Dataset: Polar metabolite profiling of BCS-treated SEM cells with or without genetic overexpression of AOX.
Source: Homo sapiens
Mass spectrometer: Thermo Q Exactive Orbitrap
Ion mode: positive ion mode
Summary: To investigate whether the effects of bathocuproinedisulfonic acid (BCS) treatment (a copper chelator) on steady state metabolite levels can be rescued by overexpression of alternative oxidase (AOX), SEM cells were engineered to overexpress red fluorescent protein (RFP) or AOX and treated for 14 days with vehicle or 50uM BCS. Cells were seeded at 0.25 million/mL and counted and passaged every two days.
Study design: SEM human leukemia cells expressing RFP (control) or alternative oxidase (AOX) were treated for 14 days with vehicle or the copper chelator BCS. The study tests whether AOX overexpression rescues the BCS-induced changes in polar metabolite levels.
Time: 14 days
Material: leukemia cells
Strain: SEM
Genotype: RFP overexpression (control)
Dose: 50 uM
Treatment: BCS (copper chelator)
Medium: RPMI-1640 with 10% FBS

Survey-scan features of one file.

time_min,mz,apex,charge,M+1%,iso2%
10.62,133.060,3.4e5,-,-,-
10.62,192.050,3.0e5,-,-,-
10.62,243.026,2.4e5,-,-,-
10.62,278.086,2.3e5,-,-,-
10.62,249.107,2.0e5,-,-,-
10.62,170.057,2.0e5,-,-,-
10.62,277.102,2.0e5,-,-,-
10.62,154.074,1.9e5,-,-,-
10.62,324.091,1.8e5,-,-,-
10.62,257.076,1.8e5,-,-,-
10.62,475.093,1.7e5,1,34,-
10.62,232.081,1.7e5,-,-,-
10.62,303.081,1.6e5,-,-,-
10.62,293.097,1.5e5,-,-,-
10.62,319.075,1.4e5,-,-,-
10.62,390.062,1.4e5,-,-,-
10.62,357.054,1.4e5,-,-,-
10.62,124.999,1.2e5,-,-,-
10.62,171.076,1.2e5,-,-,-
10.62,368.080,1.2e5,-,-,-
10.62,508.071,1.1e5,-,-,-
10.62,295.112,8.9e4,-,-,-
10.62,106.050,8.8e4,-,-,-
10.62,332.060,8.7e4,-,-,-
10.62,319.159,7.6e4,-,-,-
10.62,206.066,7.5e4,-,-,-
10.62,167.074,7.4e4,-,-,-
10.62,280.065,7.3e4,-,-,-
10.62,213.087,6.9e4,-,-,-
10.62,239.065,6.9e4,-,-,-
10.62,260.076,6.8e4,-,-,-
10.62,308.089,6.6e4,-,-,-
10.62,216.086,6.4e4,-,-,-
10.62,296.096,6.3e4,-,-,-
10.62,259.092,6.3e4,-,-,-
10.62,252.997,5.7e4,-,-,-
10.62,137.096,5.6e4,-,-,-
10.62,478.080,5.3e4,-,-,-
10.62,336.088,5.3e4,-,-,-
10.62,276.070,5.1e4,-,-,-
10.62,134.044,4.9e4,-,-,-
10.62,145.049,4.9e4,-,-,-
10.62,203.066,4.9e4,-,-,-
10.62,129.066,4.8e4,-,-,-
10.62,89.115,4.6e4,-,-,-
10.62,130.122,4.5e4,-,-,-
10.62,128.034,4.4e4,-,-,-
10.62,164.143,4.2e4,-,-,-
10.62,832.234,4.2e4,-,-,-
10.62,155.045,4.1e4,-,-,-
10.62,299.968,4.1e4,-,-,-
10.62,230.174,4.1e4,-,-,-
10.64,248.087,3.0e5,-,-,-
10.64,156.042,2.5e5,-,-,-
10.64,290.145,2.2e5,-,-,-
10.64,283.018,2.0e5,-,-,-
10.64,386.094,1.9e5,-,-,-
10.64,270.147,1.8e5,-,-,-
10.64,184.082,1.5e5,-,-,-
10.64,184.066,1.5e5,-,-,-
10.64,387.069,1.3e5,-,-,-
10.64,219.133,9.8e4,-,-,-
10.64,319.019,8.1e4,-,-,-
10.64,198.097,7.7e4,-,-,-
10.64,250.050,6.3e4,-,-,-
10.64,260.043,6.2e4,-,-,-
10.64,263.040,5.8e4,-,-,-
10.64,263.054,4.7e4,-,-,-
10.64,339.101,4.7e4,-,-,-
10.64,305.108,4.6e4,-,-,-
10.64,246.000,4.6e4,-,-,-
10.64,260.052,4.6e4,-,-,-
10.64,184.007,4.0e4,-,-,-
10.64,274.273,3.8e4,-,-,-
10.67,234.076,3.8e5,-,-,-
10.67,337.030,3.6e5,1,14,-
10.67,232.042,3.3e5,-,-,-
10.67,281.029,2.4e5,-,-,-
10.67,338.075,2.1e5,-,-,-
10.67,383.114,1.7e5,-,-,-
10.67,391.100,1.6e5,-,-,-
10.67,230.026,1.6e5,-,-,-
10.67,214.032,1.2e5,-,-,-
10.67,285.093,8.6e4,-,-,-
10.67,233.026,8.4e4,-,-,-
10.67,386.144,7.6e4,-,-,-
10.67,219.026,7.1e4,-,-,-
10.67,365.008,5.7e4,-,-,-
10.67,289.053,5.1e4,-,-,-
10.67,507.101,4.7e4,-,-,-
10.67,390.103,4.6e4,-,-,-
10.67,126.091,4.5e4,-,-,-
10.67,457.302,4.1e4,-,-,-
10.70,184.048,5.5e5,-,-,-
10.70,367.096,3.3e5,1,15,-
10.70,347.070,1.5e5,-,-,-
10.70,369.052,1.4e5,-,-,-
10.70,244.066,1.1e5,-,-,-
10.70,261.120,9.0e4,-,-,-
10.70,301.015,8.8e4,-,-,-
